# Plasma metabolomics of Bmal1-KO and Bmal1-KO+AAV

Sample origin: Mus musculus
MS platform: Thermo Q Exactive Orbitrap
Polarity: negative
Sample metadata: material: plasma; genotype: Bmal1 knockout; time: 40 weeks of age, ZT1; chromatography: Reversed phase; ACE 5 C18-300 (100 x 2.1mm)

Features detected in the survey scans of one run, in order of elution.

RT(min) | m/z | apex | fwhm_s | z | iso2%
2.29 | 214.077 | 1.7e5 | 4 | - | -
2.29 | 188.046 | 1.3e5 | 8 | - | -
2.29 | 382.098 | 8.5e4 | 2 | 1 | -
2.29 | 231.045 | 5.9e5 | 5 | - | -
2.29 | 291.039 | 1.8e5 | 4 | - | -
2.29 | 333.051 | 1.4e5 | 6 | - | -
2.29 | 418.140 | 1.0e5 | 6 | - | -
2.29 | 334.049 | 9.0e4 | 8 | - | -
2.29 | 324.104 | 8.7e4 | 7 | - | -
2.30 | 256.116 | 4.2e5 | 6 | - | -
2.30 | 119.035 | 6.9e5 | 4 | 1 | -
2.30 | 219.009 | 4.2e5 | 6 | 1 | -
2.30 | 191.013 | 4.1e5 | 6 | - | -
2.30 | 232.997 | 4.0e5 | 6 | 1 | -
2.30 | 276.017 | 3.8e5 | 8 | 1 | -
2.30 | 129.056 | 2.7e5 | 6 | - | -
2.30 | 111.045 | 1.9e5 | 4 | - | -
2.30 | 245.043 | 1.4e5 | 4 | - | -
2.30 | 187.001 | 1.3e5 | 6 | - | -
2.30 | 202.964 | 1.3e5 | 7 | - | -
2.30 | 287.046 | 8.9e4 | 6 | - | -
2.31 | 219.087 | 2.7e5 | 5 | 1 | -
2.31 | 333.080 | 2.3e5 | 4 | - | -
2.31 | 96.969 | 1.6e5 | 24 | - | -
2.31 | 217.020 | 8.1e4 | 6 | - | -
2.31 | 248.113 | 3.7e5 | 4 | 1 | -
2.31 | 297.056 | 1.5e5 | 5 | - | -
2.31 | 264.056 | 1.4e5 | 5 | - | -
2.31 | 89.991 | 9.0e4 | 38 | - | -
2.31 | 330.130 | 3.6e5 | 4 | 1 | -
2.31 | 357.177 | 3.0e5 | 5 | - | -
2.31 | 145.050 | 8.8e4 | 6 | - | -
2.32 | 235.072 | 7.9e4 | 4 | - | -
2.33 | 262.060 | 4.1e5 | 6 | - | -
2.33 | 128.071 | 1.5e5 | 8 | 1 | -
2.33 | 188.104 | 2.4e5 | 6 | 1 | -
2.35 | 260.045 | 3.0e5 | 9 | 1 | -
2.35 | 309.119 | 1.1e5 | 5 | 1 | -
2.35 | 462.240 | 3.9e5 | 8 | - | -
2.36 | 377.150 | 1.5e5 | 3 | 1 | -
2.36 | 169.050 | 6.0e5 | 4 | 1 | -
2.36 | 151.040 | 4.8e5 | 3 | 1 | -
2.36 | 157.012 | 3.0e5 | 4 | 1 | -
2.38 | 174.956 | 6.2e5 | 10 | - | -
2.38 | 284.086 | 8.0e4 | 3 | 1 | -
2.38 | 158.978 | 1.8e5 | 8 | 1 | -
2.38 | 181.012 | 1.2e5 | 19 | - | -
2.38 | 173.093 | 8.3e4 | 4 | - | -
2.39 | 198.038 | 3.2e5 | 3 | 1 | -
2.39 | 133.050 | 2.3e5 | 4 | 1 | -
2.39 | 178.977 | 2.1e5 | 9 | 1 | 94
2.39 | 146.938 | 1.3e5 | 8 | - | -
2.39 | 190.928 | 1.3e5 | 8 | 1 | -
2.40 | 215.053 | 3.2e5 | 7 | 1 | -
2.40 | 256.080 | 5.2e5 | 3 | 1 | -
2.40 | 147.066 | 1.3e5 | 4 | - | -
2.41 | 88.040 | 3.0e5 | 4 | 1 | -
2.41 | 145.036 | 1.5e5 | 3 | - | -
2.41 | 90.027 | 1.3e5 | 33 | - | -
2.41 | 96.969 | 1.4e5 | 3 | - | -
2.42 | 179.003 | 8.6e4 | 4 | - | -
2.42 | 147.030 | 2.7e5 | 5 | 1 | -
2.43 | 247.073 | 6.7e5 | 3 | 1 | -
2.43 | 77.054 | 2.6e5 | 3 | 1 | -
2.43 | 189.031 | 1.9e5 | 4 | 1 | -
2.43 | 269.055 | 8.4e4 | 3 | 1 | -
2.43 | 355.098 | 1.2e5 | 4 | 1 | -
2.43 | 265.078 | 1.1e5 | 2 | - | -
2.43 | 221.006 | 9.5e4 | 4 | 1 | -
2.43 | 120.038 | 3.4e5 | 4 | - | -
2.44 | 217.020 | 8.5e4 | 8 | - | -
2.44 | 162.839 | 7.7e4 | 3 | - | -
2.45 | 261.052 | 1.0e5 | 2 | - | -
2.45 | 103.148 | 1.1e5 | 2 | - | -
2.45 | 264.000 | 1.0e5 | 5 | - | -
2.47 | 185.006 | 1.8e5 | 4 | 1 | -
2.47 | 243.048 | 5.5e5 | 4 | 1 | 1
2.47 | 202.964 | 1.3e5 | 6 | 1 | -
2.47 | 265.030 | 8.3e4 | 3 | - | -
2.48 | 188.017 | 2.7e5 | 6 | - | -
2.49 | 160.998 | 6.3e5 | 8 | 1 | 31
2.49 | 239.014 | 3.1e5 | 10 | - | -
2.49 | 297.056 | 2.5e5 | 6 | 1 | -
2.49 | 188.002 | 1.1e5 | 3 | - | -
2.49 | 245.043 | 1.1e5 | 7 | - | -
2.49 | 132.868 | 8.3e4 | 13 | - | -
2.49 | 124.040 | 8.1e4 | 2 | - | -
2.49 | 231.045 | 2.5e5 | 4 | - | -
2.49 | 291.039 | 1.9e5 | 3 | - | -
2.50 | 382.098 | 2.1e5 | 3 | 1 | -
2.50 | 99.009 | 1.8e5 | 6 | - | -
2.50 | 256.116 | 6.7e5 | 4 | 1 | -
2.50 | 140.150 | 5.3e5 | 2 | 1 | -
2.50 | 333.051 | 1.9e5 | 4 | - | -
2.50 | 187.001 | 9.8e4 | 10 | - | -
2.50 | 208.137 | 8.4e4 | 2 | - | -
2.50 | 324.103 | 1.1e5 | 4 | - | -
2.51 | 232.997 | 3.3e5 | 10 | - | -
2.51 | 258.092 | 2.5e5 | 4 | - | -
2.51 | 199.036 | 1.2e5 | 3 | - | -
2.51 | 302.109 | 8.2e4 | 4 | - | -
2.51 | 304.098 | 5.5e5 | 4 | 1 | -
2.51 | 219.008 | 1.6e5 | 5 | - | -
2.51 | 557.391 | 1.0e5 | 2 | 1 | -
2.51 | 419.139 | 8.8e4 | 12 | 1 | -
2.51 | 389.187 | 6.9e5 | 4 | 1 | -
2.51 | 214.077 | 4.9e5 | 4 | - | -
2.51 | 191.013 | 1.9e5 | 5 | - | -
2.51 | 234.044 | 1.6e5 | 2 | 1 | -
2.51 | 418.140 | 1.5e5 | 4 | - | -
2.51 | 296.061 | 8.2e4 | 4 | - | -
2.52 | 174.077 | 1.7e5 | 6 | - | -
2.52 | 487.198 | 1.2e5 | 8 | - | -
2.52 | 576.282 | 6.9e5 | 8 | - | -
2.52 | 160.061 | 2.7e5 | 8 | - | -
2.52 | 144.066 | 2.6e5 | 9 | 1 | -
2.52 | 318.086 | 1.5e5 | 4 | - | -
2.52 | 276.103 | 1.5e5 | 4 | 1 | -
2.52 | 178.018 | 1.2e5 | 3 | - | -
2.52 | 160.033 | 1.1e5 | 5 | - | -
2.53 | 146.082 | 1.1e5 | 7 | - | -
2.53 | 351.077 | 1.1e5 | 8 | 1 | -
2.53 | 360.098 | 1.0e5 | 13 | - | -
2.53 | 361.106 | 3.6e5 | 11 | - | -
2.53 | 162.077 | 3.5e5 | 8 | 1 | -
2.53 | 188.046 | 2.8e5 | 11 | - | -
2.53 | 445.187 | 2.0e5 | 9 | 1 | -
2.53 | 96.969 | 1.5e5 | 6 | - | -
2.53 | 131.085 | 1.3e5 | 10 | - | -
2.54 | 163.007 | 2.1e5 | 3 | - | -
2.54 | 180.973 | 2.8e5 | 61 | - | -
2.54 | 491.193 | 2.8e5 | 10 | 1 | -
2.54 | 265.988 | 1.6e5 | 8 | - | -
2.54 | 104.953 | 8.5e4 | 38 | - | -
2.55 | 402.109 | 1.4e5 | 10 | - | -
2.55 | 147.066 | 1.4e5 | 4 | - | -
2.55 | 577.285 | 2.1e5 | 9 | - | -
2.55 | 369.114 | 8.7e4 | 10 | - | -
2.56 | 276.017 | 3.5e5 | 15 | 1 | -
2.56 | 102.956 | 2.2e5 | 39 | - | -
2.56 | 248.960 | 1.4e5 | 60 | - | -
2.56 | 317.020 | 7.9e4 | 12 | - | -
2.56 | 244.067 | 2.5e5 | 14 | - | -
2.58 | 102.056 | 7.2e5 | 4 | - | -
2.58 | 140.986 | 7.7e4 | 62 | - | -
2.58 | 213.049 | 2.3e5 | 4 | - | -
2.58 | 345.134 | 1.6e5 | 11 | - | -
2.58 | 329.156 | 1.5e5 | 10 | 1 | -
2.58 | 214.048 | 1.2e5 | 12 | - | -
2.58 | 562.303 | 8.3e4 | 3 | 1 | -
2.58 | 266.062 | 6.0e5 | 13 | - | -
2.58 | 136.107 | 3.5e5 | 10 | - | -
2.58 | 351.151 | 1.9e5 | 11 | - | -
2.58 | 132.091 | 1.3e5 | 10 | - | -
2.59 | 260.045 | 5.3e5 | 14 | 1 | -
2.60 | 190.018 | 5.7e5 | 4 | - | -
2.60 | 220.939 | 2.6e5 | 15 | 1 | -
2.60 | 215.065 | 1.5e5 | 10 | - | -
2.60 | 530.227 | 7.8e4 | 11 | - | -
2.61 | 253.044 | 2.4e5 | 4 | 1 | -
2.61 | 328.032 | 1.1e5 | 15 | - | -
2.63 | 226.075 | 1.3e5 | 10 | - | -
2.64 | 334.049 | 1.5e5 | 14 | - | -
2.65 | 377.150 | 2.6e5 | 11 | 1 | -
2.67 | 173.009 | 3.6e5 | 4 | - | -
2.67 | 167.082 | 2.2e5 | 4 | 1 | -
2.67 | 151.026 | 1.1e5 | 4 | - | -
2.67 | 235.070 | 7.8e4 | 4 | 1 | -
2.68 | 130.051 | 3.1e5 | 4 | 1 | -
2.69 | 129.019 | 3.0e5 | 6 | 1 | -
2.69 | 298.019 | 2.1e5 | 4 | 1 | 20
2.69 | 233.012 | 1.1e5 | 4 | 1 | 9
2.69 | 296.020 | 1.0e5 | 4 | 1 | -
2.70 | 344.025 | 2.6e5 | 4 | 1 | 18
2.70 | 342.025 | 1.3e5 | 4 | 1 | -
2.73 | 117.019 | 5.4e5 | 4 | 1 | -
2.77 | 194.049 | 1.1e5 | 4 | - | -
2.77 | 242.101 | 1.1e5 | 19 | - | -
2.79 | 164.058 | 4.3e5 | 5 | 1 | -
2.81 | 239.028 | 9.2e4 | 4 | - | -
2.85 | 155.082 | 6.9e5 | 4 | 1 | 2
2.85 | 128.072 | 5.7e5 | 5 | 1 | -
2.85 | 223.070 | 3.9e5 | 4 | 1 | -
2.85 | 291.059 | 7.9e4 | 5 | - | -
2.85 | 158.925 | 1.1e5 | 6 | - | -
2.86 | 267.096 | 1.8e5 | 4 | 1 | -
2.88 | 202.108 | 5.4e5 | 7 | 1 | -
2.88 | 360.127 | 3.0e5 | 6 | 1 | 4
2.88 | 302.099 | 8.5e4 | 5 | - | -
2.89 | 204.124 | 2.7e5 | 8 | - | -
2.89 | 201.038 | 1.8e5 | 14 | 1 | -
2.89 | 215.053 | 1.1e5 | 16 | - | -
2.91 | 157.012 | 4.8e5 | 23 | - | -
2.91 | 214.988 | 7.9e4 | 4 | - | -
2.92 | 225.017 | 2.6e5 | 4 | 1 | -
2.93 | 137.035 | 4.6e5 | 4 | 1 | 2
2.95 | 222.044 | 2.4e5 | 5 | 1 | 6
2.95 | 90.027 | 1.1e5 | 3 | - | -
2.96 | 147.066 | 9.0e4 | 6 | - | -
2.96 | 174.002 | 8.3e4 | 18 | - | -
